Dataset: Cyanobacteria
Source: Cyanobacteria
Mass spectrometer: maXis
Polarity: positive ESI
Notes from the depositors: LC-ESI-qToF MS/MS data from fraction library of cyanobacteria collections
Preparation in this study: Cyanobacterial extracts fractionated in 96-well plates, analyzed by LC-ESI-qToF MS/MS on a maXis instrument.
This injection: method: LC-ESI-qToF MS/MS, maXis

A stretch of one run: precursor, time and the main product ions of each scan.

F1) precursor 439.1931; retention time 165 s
> 241.1051: 999
> 242.1053: 200
> 439.1888: 119
> 294.0227: 109
> 437.1752: 109
> 168.0725: 106
> 111.0842: 92
> 183.0772: 92
> 301.9105: 90
> 233.0387: 87
> 414.2036: 87
> 419.1438: 87
> 209.0470: 85
> 292.8806: 83
> 305.1178: 81
> 383.2157: 81
> 328.2163: 79
> 305.0483: 77
> 142.9296: 75
> 225.0151: 75
> 343.1366: 75
> 221.0945: 72
> 359.1237: 72
> 393.2033: 72
> 99.0448: 70
> 219.0956: 68
> 295.0406: 68
> 391.1265: 68

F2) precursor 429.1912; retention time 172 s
> 429.1913: 999
> 411.1807: 270
> 221.1125: 206
> 427.1750: 176
> 383.1184: 137
> 171.1213: 106
> 330.1049: 102
> 223.1056: 93
> 300.7705: 93
> 205.0464: 90
> 249.1651: 90
> 314.1496: 90
> 331.1915: 90
> 145.1167: 88
> 385.2405: 87
> 238.0906: 84
> 279.1188: 84
> 342.2488: 82
> 195.1068: 80
> 235.1674: 80
> 369.1346: 80
> 123.0489: 79
> 134.0654: 79
> 102.9691: 77
> 243.1077: 77
> 276.1508: 77
> 351.0978: 77
> 319.0877: 76

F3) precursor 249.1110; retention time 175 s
> 249.1100: 999
> 129.0902: 343
> 115.0745: 175
> 147.1042: 173
> 101.0613: 136
> 133.0928: 124
> 247.1300: 117
> 215.1495: 110
> 167.1320: 96
> 183.0099: 91
> 189.0688: 91
> 190.0799: 85
> 205.1661: 85
> 109.0338: 83
> 135.0466: 83
> 159.9599: 82
> 166.0787: 80
> 175.1560: 79
> 178.9350: 79
> 181.0658: 79
> 172.0460: 76
> 168.1008: 74
> 161.0416: 71
> 187.1117: 71
> 117.0783: 70
> 177.0709: 70
> 234.1399: 70
> 159.1128: 68

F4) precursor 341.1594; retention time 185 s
> 341.1570: 999
> 263.1248: 131
> 339.1780: 108
> 245.0605: 92
> 237.1058: 75
> 180.0710: 69
> 255.1096: 68
> 133.1040: 67
> 219.0074: 67
> 152.1145: 65
> 149.0592: 64
> 289.1800: 64
> 107.0480: 63
> 171.0295: 63
> 213.1654: 63
> 249.1967: 63
> 251.1691: 63
> 330.2064: 63
> 142.9987: 61
> 195.1291: 61
> 175.1177: 60
> 183.0316: 60
> 135.0814: 59
> 149.0218: 59
> 151.0706: 59
> 210.1335: 59
> 229.1150: 59
> 245.1758: 57

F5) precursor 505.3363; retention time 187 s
> 263.1250: 999
> 505.3341: 303
> 264.1264: 155
> 269.1366: 131
> 261.1065: 106
> 265.1409: 97
> 271.1400: 76
> 261.1360: 73
> 185.0485: 66
> 167.0832: 65
> 348.6967: 65
> 489.7454: 65
> 159.1179: 64
> 258.3048: 64
> 214.1483: 62
> 366.1734: 60
> 204.9750: 56
> 290.1385: 56
> 255.1319: 53
> 266.1444: 53
> 235.1369: 52
> 268.0031: 51
> 153.0216: 49
> 321.1589: 49
> 458.2781: 49
> 227.1010: 47
> 257.1161: 47
> 316.6629: 47

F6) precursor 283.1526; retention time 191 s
> 203.1055: 999
> 283.1519: 753
> 204.1077: 303
> 281.1366: 231
> 166.9750: 138
> 125.1061: 121
> 151.0850: 119
> 247.2428: 119
> 131.0885: 117
> 181.1380: 117
> 255.1092: 115
> 268.2174: 115
> 177.0178: 112
> 215.1277: 112
> 185.1332: 110
> 207.0260: 108
> 224.0994: 108
> 281.0804: 108
> 129.0728: 104
> 223.1332: 104
> 261.1430: 104
> 245.1598: 102
> 182.1304: 99
> 188.0902: 99
> 214.1130: 99
> 224.0189: 97
> 88.0072: 95
> 134.9771: 95

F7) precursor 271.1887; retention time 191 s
> 271.1877: 999
> 269.1358: 801
> 192.1390: 104
> 119.0497: 93
> 162.0635: 82
> 164.0789: 78
> 169.0827: 78
> 219.0925: 77
> 175.0822: 75
> 238.0970: 72
> 141.0554: 71
> 128.9711: 70
> 145.0502: 68
> 65.9131: 67
> 131.0885: 67
> 208.0754: 64
> 161.0996: 63
> 174.1196: 63
> 187.1088: 63
> 176.0949: 61
> 211.1470: 61
> 195.1344: 60
> 253.2118: 60
> 201.9742: 59
> 229.0807: 59
> 241.0760: 59
> 188.0984: 57
> 201.0729: 56

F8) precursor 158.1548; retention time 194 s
> 158.1542: 999
> 102.0908: 287
> 111.0467: 86
> 146.0060: 81
> 106.9928: 70
> 103.0964: 54
> 116.1092: 54
> 79.0626: 52
> 95.1036: 52

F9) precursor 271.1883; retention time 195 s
> 271.1889: 999
> 269.1351: 571
> 192.1379: 157
> 105.0723: 102
> 117.0571: 82
> 156.0673: 81
> 255.1738: 81
> 262.1543: 81
> 256.0974: 76
> 250.1904: 75
> 107.0912: 74
> 123.0843: 74
> 219.0939: 72
> 109.1025: 71
> 191.1875: 71
> 245.1540: 71
> 215.1367: 69
> 223.2216: 69
> 173.0972: 68
> 93.0708: 66
> 97.0662: 66
> 177.1320: 66
> 183.1312: 66
> 157.1034: 65
> 251.0506: 65
> 251.1105: 65
> 254.1823: 65
> 269.2002: 65

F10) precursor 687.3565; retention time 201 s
> 355.1735: 999
> 356.1778: 252
> 347.1837: 138
> 251.1248: 91
> 365.1954: 91
> 227.0888: 81
> 357.1748: 69
> 237.1094: 52
> 247.1326: 41

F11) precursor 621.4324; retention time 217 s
> 333.2011: 999
> 315.1922: 284
> 316.1979: 158
> 309.1727: 147
> 334.2059: 136
> 331.1925: 132
> 332.1948: 90
> 369.1882: 88
> 223.1532: 83
> 311.2206: 83
> 333.1168: 80
> 329.0500: 70
> 539.7534: 69
> 621.4307: 69
> 392.1426: 67
> 263.1251: 66
> 294.1526: 66
> 213.0952: 65
> 217.1967: 65
> 297.2018: 65
> 156.0971: 64
> 163.1144: 64
> 167.0395: 64
> 195.1124: 64
> 445.2703: 64
> 568.3702: 64
> 251.1373: 62
> 317.2011: 61

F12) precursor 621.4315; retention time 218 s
> 333.2004: 999
> 334.2089: 307
> 315.1901: 272
> 311.2200: 244
> 253.2141: 113
> 309.1729: 108
> 235.2091: 89
> 316.1924: 85
> 335.2115: 77
> 337.1930: 68
> 369.1918: 65
> 345.1941: 63
> 365.1889: 55
> 331.1885: 51
> 601.4322: 51
> 565.3996: 51
> 316.1208: 50
> 131.0954: 45
> 567.4128: 41
> 225.2210: 40

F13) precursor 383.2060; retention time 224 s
> 383.2054: 999
> 305.1754: 154
> 239.1621: 70
> 151.0387: 68
> 306.1701: 65
> 381.1897: 62
> 341.1562: 54
> 381.1607: 52
> 245.0760: 52
> 303.9926: 48
> 317.2155: 47
> 321.1401: 47
> 324.2550: 47
> 285.1562: 46
> 310.0289: 46
> 219.0750: 44
> 205.0806: 43
> 273.0441: 42
> 299.1963: 42
> 364.1538: 42
> 215.0783: 39
> 283.0361: 39
> 284.1422: 39
> 146.9792: 38
> 225.1944: 38
> 305.0623: 38
> 349.1799: 38
> 131.0841: 37

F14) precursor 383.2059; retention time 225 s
> 383.2018: 999
> 340.1504: 228
> 171.1154: 115
> 381.2019: 115
> 145.1032: 89
> 303.1243: 84
> 297.1490: 83
> 323.1129: 76
> 341.2188: 76
> 261.1852: 67
> 288.1676: 67
> 346.2630: 66
> 224.0583: 64
> 255.0842: 64
> 352.2550: 64
> 214.9091: 63
> 275.1960: 63
> 320.0685: 63
> 119.0844: 62
> 158.0703: 62
> 159.1179: 62
> 186.0977: 62
> 244.2076: 62
> 380.2401: 62
> 181.1034: 59
> 162.9772: 58
> 295.1092: 58
> 334.9064: 58

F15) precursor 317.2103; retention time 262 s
> 317.2095: 999
> 315.2282: 268
> 315.1953: 164
> 301.2310: 87
> 239.1612: 86
> 246.1148: 80
> 203.9736: 63
> 124.0268: 59
> 221.0918: 56
> 255.8923: 56
> 288.0946: 55
> 248.8638: 54
> 200.1515: 53
> 237.1096: 53
> 253.1996: 53
> 173.0763: 51
> 205.0824: 51
> 265.2019: 50
> 133.0856: 49
> 135.1138: 49
> 141.1319: 49
> 254.0205: 49
> 117.0698: 45
> 189.0498: 45
> 229.1572: 45
> 263.2382: 45
> 129.1296: 44
> 159.1406: 44

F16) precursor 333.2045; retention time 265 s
> 333.2014: 999
> 331.1848: 230
> 246.1194: 175
> 245.1140: 168
> 206.1136: 155
> 211.0603: 135
> 285.1577: 127
> 287.2132: 120
> 180.9639: 111
> 204.1154: 109
> 131.9765: 105
> 231.1254: 105
> 221.2098: 103
> 253.1897: 101
> 256.1276: 101
> 227.0617: 98
> 227.1723: 98
> 129.0525: 96
> 164.0755: 96
> 185.0970: 94
> 213.1270: 94
> 129.0683: 90
> 159.1177: 87
> 173.0943: 87
> 186.0948: 87
> 205.0799: 87
> 248.8896: 87
> 272.9222: 87

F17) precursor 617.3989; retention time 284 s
> 333.2026: 999
> 331.1858: 639
> 309.2030: 364
> 246.1625: 285
> 334.2075: 249
> 315.2017: 225
> 235.1279: 183
> 207.0994: 161
> 332.1871: 149
> 245.1540: 137
> 287.1586: 117
> 197.0549: 113
> 313.1705: 113
> 137.1573: 109
> 304.1628: 109
> 93.0708: 107
> 188.0796: 107
> 253.0508: 107
> 389.0117: 107
> 187.0710: 105
> 258.1225: 105
> 266.0972: 102
> 139.1410: 100
> 209.1134: 100
> 311.0953: 100
> 238.1158: 97
> 234.0731: 96
> 292.1864: 94

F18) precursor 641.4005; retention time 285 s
> 333.2026: 999
> 355.1864: 400
> 334.2050: 174
> 268.1399: 162
> 331.1877: 159
> 337.1726: 152
> 207.0985: 130
> 316.1972: 120
> 291.1259: 117
> 335.2063: 112
> 297.1444: 110
> 246.1583: 102
> 356.1893: 102
> 126.0140: 95
> 315.1974: 92
> 348.1469: 92
> 376.2312: 90
> 315.1595: 81
> 145.0241: 80
> 273.1560: 75
> 215.0638: 74
> 247.1336: 74
> 297.1024: 74
> 367.9923: 71
> 527.3262: 70
> 288.1719: 68
> 375.1664: 68
> 379.0507: 68

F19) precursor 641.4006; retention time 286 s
> 333.2037: 999
> 355.1859: 398
> 334.2081: 291
> 331.1846: 268
> 315.1941: 166
> 246.1583: 165
> 287.1642: 125
> 207.1001: 124
> 288.1644: 108
> 195.0985: 105
> 228.1129: 101
> 261.1145: 84
> 356.1919: 78
> 229.0811: 70
> 205.1239: 69
> 165.0878: 66
> 316.2068: 66
> 337.1816: 63
> 149.0956: 59
> 307.1621: 59
> 442.2643: 59
> 178.0523: 56
> 213.1563: 56
> 248.1735: 56
> 195.0789: 52
> 523.2586: 52
> 554.3237: 52
> 159.0878: 50

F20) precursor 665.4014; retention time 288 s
> 355.1851: 999
> 309.1441: 149
> 229.0813: 141
> 663.3787: 125
> 353.1631: 117
> 356.1891: 110
> 331.1855: 97
> 145.0217: 96
> 227.1001: 93
> 333.2004: 93
> 337.1730: 91
> 365.1953: 91
> 245.1228: 88
> 303.2367: 78
> 310.1531: 75
> 322.2120: 75
> 173.0515: 71
> 647.4460: 71
> 394.1592: 70
> 186.0624: 68
> 195.0735: 68
> 280.1374: 68
> 133.1063: 67
> 147.1168: 67
> 301.1262: 67
> 392.0717: 67
> 121.1051: 65
> 257.1235: 65

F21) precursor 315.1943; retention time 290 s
> 315.1930: 999
> 299.2019: 135
> 313.1737: 104
> 313.2199: 92
> 161.1330: 90
> 129.0710: 86
> 156.0974: 86
> 137.1319: 84
> 277.2000: 84
> 297.1441: 84
> 221.1444: 81
> 295.1029: 78
> 177.1164: 77
> 181.0689: 77
> 307.1703: 75
> 211.0554: 72
> 239.1523: 72
> 133.0652: 70
> 245.1513: 70
> 191.9398: 69
> 275.1370: 69
> 303.1124: 69
> 225.1232: 67
> 235.1313: 67
> 249.1877: 67
> 257.1486: 66
> 293.7266: 66
> 187.1067: 64

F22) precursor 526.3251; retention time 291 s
> 526.3267: 999
> 509.3613: 94
> 337.1740: 72
> 164.0412: 71
> 291.1366: 71
> 406.8253: 69
> 146.9891: 67
> 291.1943: 67
> 241.0613: 65
> 292.3604: 62
> 323.2208: 62
> 370.9271: 60
> 241.1059: 58
> 223.1715: 57
> 278.1394: 57
> 280.1345: 57
> 510.3636: 57
> 524.3383: 57
> 349.2550: 56
> 469.2511: 56
> 275.1964: 54
> 298.2361: 54
> 409.2052: 54
> 511.3717: 54
> 156.1148: 53
> 333.2046: 53
> 183.1046: 52
> 217.0769: 52

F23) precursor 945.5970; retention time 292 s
> 331.1591: 999
> 349.1689: 680
> 211.0641: 483
> 355.1867: 301
> 229.0748: 229
> 291.1270: 216
> 251.0975: 215
> 332.1633: 194
> 503.2681: 185
> 325.1660: 176
> 307.1605: 155
> 350.1794: 153
> 339.1596: 147
> 636.3782: 144
> 309.1371: 137
> 543.2972: 132
> 635.3761: 121
> 348.1553: 115
> 501.2553: 115
> 335.1498: 112
> 365.1613: 112
> 665.3930: 112
> 347.1527: 110
> 241.0764: 104
> 225.0859: 103
> 223.0639: 100
> 269.1046: 100
> 367.1760: 100

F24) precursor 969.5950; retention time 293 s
> 331.1590: 999
> 349.1696: 762
> 291.1261: 379
> 641.3737: 250
> 251.0972: 228
> 337.1737: 220
> 332.1577: 218
> 350.1770: 172
> 355.1850: 150
> 309.1372: 149
> 333.1730: 140
> 211.0625: 136
> 435.2125: 135
> 229.0819: 123
> 543.2976: 113
> 623.3656: 113
> 583.3284: 100
> 223.0658: 98
> 351.1809: 91
> 665.4037: 90
> 659.3849: 86
> 225.0781: 83
> 314.1730: 82
> 503.2657: 81
> 565.3237: 81
> 347.1499: 79
> 383.1684: 77
> 212.0689: 76

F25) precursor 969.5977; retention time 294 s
> 331.1581: 999
> 349.1681: 814
> 291.1246: 534
> 355.1832: 449
> 367.1763: 366
> 332.1598: 352
> 251.0956: 327
> 309.1364: 269
> 687.3778: 215
> 641.3734: 207
> 583.3297: 201
> 269.1056: 195
> 659.3774: 193
> 503.2663: 191
> 350.1756: 188
> 543.3027: 184
> 353.1674: 175
> 665.3947: 173
> 640.3650: 159
> 325.1726: 153
> 515.2731: 153
> 252.1021: 147
> 663.3718: 147
> 337.1779: 131
> 521.2847: 130
> 351.1715: 127
> 383.1821: 120
> 229.0811: 119

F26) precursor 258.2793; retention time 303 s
> 258.2804: 999
> 256.2647: 112
> 97.1014: 100
> 120.0625: 87
> 159.1149: 87
> 171.1188: 84
> 201.1888: 83
> 239.1518: 80
> 243.2970: 75
> 156.0921: 73
> 172.0643: 73
> 200.9264: 72
> 181.0231: 70
> 85.8824: 65
> 193.1601: 65
> 185.1323: 62
> 183.0288: 61
> 219.0986: 59
> 93.0707: 56
> 235.1033: 56
> 167.0883: 55

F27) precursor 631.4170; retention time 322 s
> 293.2084: 999
> 361.1972: 318
> 294.2129: 290
> 358.2099: 150
> 362.1976: 107
> 357.2039: 81
> 295.2133: 67
> 191.0701: 66
> 361.2374: 53
> 359.2108: 48
> 231.0958: 41

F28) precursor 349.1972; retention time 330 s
> 349.1983: 999
> 293.2117: 113
> 117.0793: 112
> 187.0558: 110
> 180.1110: 87
> 129.0707: 82
> 150.9189: 81
> 347.2350: 79
> 202.0904: 78
> 253.2058: 76
> 304.1209: 76
> 263.1226: 74
> 257.1161: 71
> 331.2268: 71
> 308.1115: 70
> 312.9373: 70
> 265.1564: 66
> 223.0015: 65
> 319.9793: 65
> 333.2729: 65
> 333.2983: 65
> 47.9147: 63
> 145.0672: 63
> 263.0863: 63
> 223.0937: 61
> 330.1266: 61
> 138.1028: 60
> 207.2124: 60

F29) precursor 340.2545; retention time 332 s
> 340.2511: 999
> 129.0705: 320
> 160.1360: 274
> 239.0795: 270
> 229.1176: 265
> 306.9767: 256
> 117.0158: 238
> 278.2214: 238
> 199.1106: 234
> 294.1555: 229
> 301.1326: 229
> 336.8792: 225
> 260.9243: 220
> 128.8287: 216
> 291.1763: 211
> 73.9520: 202
> 323.1195: 198
> 338.1297: 198
> 254.2135: 193
> 257.1126: 193
> 277.2098: 184
> 337.3140: 180
> 169.0335: 175
> 299.2051: 175
> 119.0852: 171
> 324.2438: 171
> 205.0405: 166
> 276.2045: 166

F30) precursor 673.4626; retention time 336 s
> 339.2504: 999
> 357.2008: 836
> 358.2050: 428
> 340.2515: 263
> 359.2201: 152
> 361.2336: 142
> 311.1600: 133
> 355.2291: 131
> 312.1605: 115
> 341.2548: 111
> 227.1006: 106
> 339.1911: 95
> 299.1638: 92
> 228.1080: 88
> 315.1884: 81
> 340.1871: 77
> 592.2758: 74
> 356.1912: 73
> 194.2485: 66
> 515.2531: 66
> 269.1174: 63
> 340.1529: 62
> 482.2988: 62
> 131.0885: 61
> 193.0327: 61
> 269.1560: 61
> 281.1671: 61
> 671.4293: 60

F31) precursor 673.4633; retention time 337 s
> 357.2021: 999
> 339.2512: 948
> 358.2055: 318
> 340.2555: 210
> 311.1570: 127
> 335.2152: 99
> 355.2197: 89
> 359.2177: 84
> 341.2567: 80
> 339.1874: 73
> 361.2368: 73
> 336.2408: 56
> 357.2867: 53
> 671.3821: 52
> 360.2166: 49
> 527.2772: 45
> 362.2382: 43
> 425.2086: 43
> 206.9948: 41
> 370.0875: 41
> 379.2193: 41
> 255.1328: 41
> 318.7346: 41

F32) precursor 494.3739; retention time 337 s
> 336.2422: 999
> 336.7440: 630
> 318.7329: 226
> 318.2304: 164
> 337.2494: 131
> 304.2183: 125
> 305.2223: 112
> 309.2248: 105
> 319.2322: 96
> 311.1515: 90
> 327.2363: 87
> 241.1042: 80
> 465.2947: 77
> 281.2444: 75
> 309.1761: 73
> 479.3025: 69
> 327.1868: 65
> 313.2190: 63
> 341.2445: 63
> 170.1094: 62
> 155.0967: 61
> 277.6943: 61
> 477.3644: 61
> 137.1293: 60
> 200.1035: 60
> 196.1201: 59
> 320.2357: 59
> 169.1140: 56

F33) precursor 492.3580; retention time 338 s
> 336.2426: 999
> 336.7427: 792
> 237.1839: 253
> 351.1835: 216
> 327.1836: 204
> 309.1732: 181
> 318.2321: 170
> 325.2194: 160
> 304.7183: 142
> 291.1658: 126
> 327.2361: 121
> 249.1181: 112
> 277.2145: 106
> 327.7416: 106
> 333.1711: 102
> 339.2527: 95
> 334.1820: 92
> 337.2445: 92
> 309.2359: 86
> 319.2500: 86
> 173.0815: 85
> 223.0641: 83
> 348.7599: 82
> 93.0746: 79
> 131.0933: 79
> 169.1096: 79
> 253.2174: 79
> 313.2140: 78

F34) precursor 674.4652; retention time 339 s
> 357.2011: 999
> 339.2521: 827
> 358.2028: 374
> 361.2343: 260
> 339.1877: 228
> 340.2538: 228
> 547.2895: 226
> 335.2137: 219
> 359.2134: 213
> 313.1791: 168
> 311.1618: 159
> 199.0737: 155
> 269.1222: 127
> 270.1614: 120
> 340.1941: 118
> 144.9644: 114
> 300.1604: 112
> 256.1346: 110
> 336.7414: 110
> 297.1828: 105
> 331.2310: 105
> 333.2008: 105
> 638.3533: 105
> 171.0350: 99
> 255.1322: 99
> 301.2061: 99
> 361.1877: 99
> 153.0440: 97

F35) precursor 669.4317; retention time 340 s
> 357.2017: 999
> 311.1589: 384
> 339.2504: 292
> 358.2022: 290
> 359.2186: 185
> 339.1963: 182
> 335.2143: 177
> 294.1464: 148
> 229.0801: 145
> 351.1876: 143
> 360.2293: 139
> 293.1393: 120
> 333.1795: 114
> 609.4041: 103
> 336.2256: 101
> 355.2260: 100
> 373.1633: 93
> 352.7632: 92
> 245.1089: 89
> 603.3963: 89
> 179.1002: 86
> 177.9408: 84
> 609.2601: 84
> 202.0961: 81
> 310.1447: 81
> 337.1757: 79
> 201.1042: 78
> 269.1642: 76

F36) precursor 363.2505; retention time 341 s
> 363.2516: 999
> 361.2352: 273
> 345.2009: 81
> 323.1522: 73
> 179.0043: 68
> 290.1284: 67
> 129.9700: 65
> 225.0243: 65
> 133.1017: 63
> 342.1274: 63
> 360.2299: 63
> 233.0511: 61
> 227.0950: 60
> 237.1157: 59
> 238.0667: 58
> 345.1676: 58
> 303.0287: 56
> 306.2106: 56
> 361.3451: 56
> 173.0108: 54
> 348.2286: 52
> 293.2113: 51
> 351.1800: 51
> 105.0660: 45
> 291.1802: 45
> 317.2033: 45

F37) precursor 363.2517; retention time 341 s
> 363.2505: 999
> 361.2331: 269
> 158.9673: 25
> 263.1735: 24
> 240.1193: 24
> 234.1461: 23
> 231.0743: 23
> 133.9825: 23
> 343.1577: 23
> 360.3394: 22
> 249.1778: 21
> 257.2151: 21
> 323.1951: 21
> 325.1624: 21
> 121.1073: 20
> 238.1342: 20
> 317.1695: 20
> 121.0284: 19
> 195.1180: 19
> 177.1584: 19
> 227.0650: 19
> 320.2037: 19
> 319.1860: 18
> 361.1748: 18
> 235.1060: 18
> 311.1514: 18
> 361.1483: 17
> 249.1495: 17

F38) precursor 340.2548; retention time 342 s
> 340.2514: 999
> 299.1574: 332
> 222.0219: 196
> 183.0773: 186
> 147.1216: 183
> 321.2445: 183
> 96.0472: 176
> 201.0760: 176
> 194.0602: 166
> 217.1616: 166
> 297.1984: 166
> 338.3408: 163
> 211.0577: 156
> 229.0818: 156
> 203.1472: 152
> 321.1732: 152
> 275.1959: 149
> 160.1212: 146
> 285.1857: 146
> 302.2185: 146
> 257.0939: 142
> 263.2058: 135
> 291.1972: 135
> 271.1695: 129
> 278.2119: 129
> 279.2353: 125
> 299.2159: 122
> 325.2127: 122

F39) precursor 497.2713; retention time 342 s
> 497.2711: 999
> 495.2218: 142
> 362.9358: 99
> 360.0976: 97
> 441.3294: 86
> 226.9510: 84
> 241.1103: 82
> 367.2024: 81
> 343.1368: 79
> 494.2040: 77
> 251.1269: 74
> 252.1239: 74
> 199.1699: 72
> 320.9842: 69
> 456.2396: 67
> 401.1641: 66
> 438.0553: 66
> 183.1177: 63
> 213.0952: 63
> 325.9705: 63
> 437.2018: 63
> 495.3390: 61
> 379.2173: 59
> 223.0915: 58
> 365.1877: 58
> 452.2014: 58
> 495.2975: 53

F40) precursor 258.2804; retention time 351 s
> 258.2800: 999
> 256.2952: 122
> 256.2623: 62
> 256.1184: 41
> 179.9670: 40
> 226.1423: 37
> 240.2673: 37
> 210.1249: 35
> 219.2078: 35
> 220.1075: 35
> 99.0904: 34
> 214.1047: 34
> 217.0356: 34
> 127.1159: 33
> 202.2575: 33
> 218.9721: 33
> 172.1219: 33
> 197.0578: 32
> 155.0844: 31
> 214.9238: 31
> 176.0054: 30
> 154.9307: 30
> 215.1836: 30
> 256.0739: 29
> 149.1030: 28
> 181.0767: 28
> 215.1077: 28
> 135.0514: 27

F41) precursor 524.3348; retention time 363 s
> 524.3323: 999
> 506.3223: 280
> 522.5928: 194
> 507.3265: 146
> 306.0984: 124
> 436.2691: 124
> 445.4247: 118
> 301.1669: 109
> 317.0341: 107
> 454.0433: 99
> 483.1861: 99
> 131.0884: 97
> 377.0147: 93
> 241.1067: 91
> 337.2444: 91
> 486.3016: 91
> 330.1910: 89
> 219.1017: 87
> 230.0734: 87
> 362.2489: 87
> 109.0607: 85
> 193.1072: 85
> 252.0285: 85
> 520.4249: 83
> 155.1434: 81
> 235.0876: 81
> 471.8049: 81
> 217.0907: 77

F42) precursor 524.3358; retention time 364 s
> 524.3354: 999
> 506.3217: 165
> 382.2335: 106
> 507.3310: 100
> 507.5035: 37
> 405.4406: 36
> 209.0730: 33
> 388.7995: 31
> 294.1797: 31
> 289.2068: 30
> 189.0934: 30
> 376.1035: 30
> 101.0554: 29
> 335.8320: 28
> 410.0018: 28
> 166.0839: 28
> 300.8843: 28
> 363.2275: 28
> 379.2597: 28
> 462.1761: 27
> 477.3293: 26
> 327.1859: 26
> 423.4904: 26
> 458.8873: 26
> 326.8980: 25
> 227.0648: 25
> 259.1273: 25
> 372.8030: 25

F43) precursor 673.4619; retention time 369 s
> 359.2177: 999
> 191.0693: 331
> 360.2209: 325
> 337.2369: 317
> 341.2055: 234
> 386.2334: 159
> 361.2346: 137
> 624.2954: 131
> 235.1406: 125
> 397.2054: 123
> 216.1082: 115
> 257.1142: 115
> 347.1151: 109
> 551.7581: 109
> 279.1238: 107
> 245.1235: 105
> 354.1962: 103
> 194.1239: 101
> 358.7919: 97
> 131.0050: 93
> 191.1021: 93
> 602.1230: 93
> 249.1504: 91
> 397.1440: 91
> 398.2196: 91
> 145.0264: 89
> 191.1792: 89
> 226.9480: 89

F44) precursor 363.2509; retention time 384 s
> 363.2528: 999
> 234.1524: 185
> 286.3099: 165
> 193.0800: 156
> 344.2977: 149
> 361.2350: 82
> 230.0901: 78
> 260.2017: 78
> 127.1132: 77
> 179.0685: 77
> 361.1857: 77
> 171.1153: 72
> 226.9479: 71
> 233.1143: 71
> 329.1906: 69
> 194.0906: 66
> 212.2041: 66
> 293.2486: 66
> 138.0677: 65
> 263.1056: 65
> 311.0877: 63
> 315.1945: 63
> 360.2976: 63
> 98.9774: 62
> 206.1165: 62
> 262.8603: 60
> 234.1886: 59
> 286.3505: 59

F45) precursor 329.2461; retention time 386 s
> 329.2458: 999
> 327.2322: 60
> 327.1871: 55
> 298.1808: 51
> 105.0721: 48
> 219.1401: 43
> 289.1632: 42
> 255.9879: 41
> 263.9136: 41
> 229.1934: 40
> 314.2805: 40
> 327.1324: 40
> 171.9888: 39
> 249.1460: 38
> 159.1205: 37
> 189.1019: 37
> 226.1663: 37
> 265.1729: 37
> 141.0917: 36
> 147.1096: 35
> 162.9036: 35
> 242.7884: 34
> 255.7459: 34
> 269.0795: 34
> 287.3183: 34
> 155.1414: 33
> 109.1171: 32
> 145.1130: 32

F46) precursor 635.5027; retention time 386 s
> 329.2441: 999
> 331.2228: 348
> 330.2455: 229
> 328.2149: 101
> 133.0857: 100
> 227.9627: 95
> 109.1005: 86
> 158.9661: 86
> 483.9666: 86
> 322.2300: 81
> 225.1050: 76
> 269.9486: 76
> 333.2006: 76
> 269.0697: 70
> 362.2955: 70
> 377.1585: 70
> 226.9527: 69
> 241.0541: 69
> 287.1462: 65
> 565.1392: 65
> 338.1561: 64
> 387.2162: 64
> 299.9602: 62
> 319.2289: 62
> 286.3172: 61
> 297.9230: 61
> 525.2731: 61
> 362.9171: 59

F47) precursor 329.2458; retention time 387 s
> 329.2461: 999
> 131.0889: 80
> 272.9690: 68
> 286.3113: 63
> 201.1610: 61
> 252.0232: 60
> 295.2635: 60
> 201.0171: 59
> 284.1058: 59
> 287.1702: 59
> 187.1149: 53
> 250.0996: 53
> 131.0388: 52
> 211.1564: 52
> 285.1736: 52
> 261.1856: 50
> 268.2675: 50
> 242.1193: 49
> 287.3158: 49
> 276.1216: 48
> 134.0888: 47
> 319.1759: 47
> 109.0985: 46
> 210.9251: 46
> 171.1183: 45
> 199.0411: 45
> 280.1212: 45
> 259.1632: 43

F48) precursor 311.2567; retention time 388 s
> 311.2566: 999
> 309.2414: 273
> 309.1250: 35
> 289.0988: 25
> 200.8588: 20
> 239.1551: 19
> 178.1852: 18
> 270.3264: 17
> 291.2856: 17
> 229.0789: 16
> 297.1574: 16
> 296.3003: 16
> 284.2094: 16
> 131.0045: 15
> 235.1614: 15
> 216.2212: 15
> 309.1606: 15
> 147.1192: 14
> 174.0858: 14
> 239.1982: 14
> 241.8434: 14
> 225.0810: 14
> 277.2132: 13

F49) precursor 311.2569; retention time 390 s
> 311.2564: 999
> 309.2403: 310
> 309.1280: 44
> 125.1351: 18
> 275.2221: 17
> 308.3245: 17
> 263.8000: 15
> 253.2563: 15
> 149.0930: 14
> 160.1185: 14
> 207.0490: 14
> 117.0697: 14
> 149.1417: 14
> 173.1310: 14
> 174.9006: 13
> 210.1102: 13
> 278.3378: 13
> 194.0905: 13
> 207.1005: 13
> 240.0235: 13
> 195.1790: 13
> 255.1284: 13
> 267.2084: 13

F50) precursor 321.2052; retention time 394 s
> 321.2053: 999
> 319.2324: 106
> 319.1464: 94
> 291.1533: 57
> 263.0898: 53
> 275.1989: 53
> 121.1074: 52
> 181.1652: 47
> 249.0367: 47
> 302.1185: 47
> 319.0803: 46
> 203.1275: 45
> 273.1895: 45
> 217.1999: 44
> 160.1314: 42
> 189.1758: 42
> 281.1545: 42
> 208.1390: 40
> 131.8373: 39
> 259.9133: 39
> 125.0374: 38
> 148.9354: 37
> 173.0764: 37
> 231.2121: 37
> 282.2067: 36
> 278.2221: 36
> 178.9432: 35
> 206.9262: 35

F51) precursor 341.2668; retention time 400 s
> 341.2671: 999
> 339.2503: 98
> 294.1419: 70
> 219.1690: 57
> 339.1647: 55
> 195.1371: 53
> 269.1670: 53
> 328.2088: 53
> 207.1061: 50
> 291.8560: 48
> 275.1690: 47
> 300.9772: 47
> 162.9489: 44
> 320.0429: 44
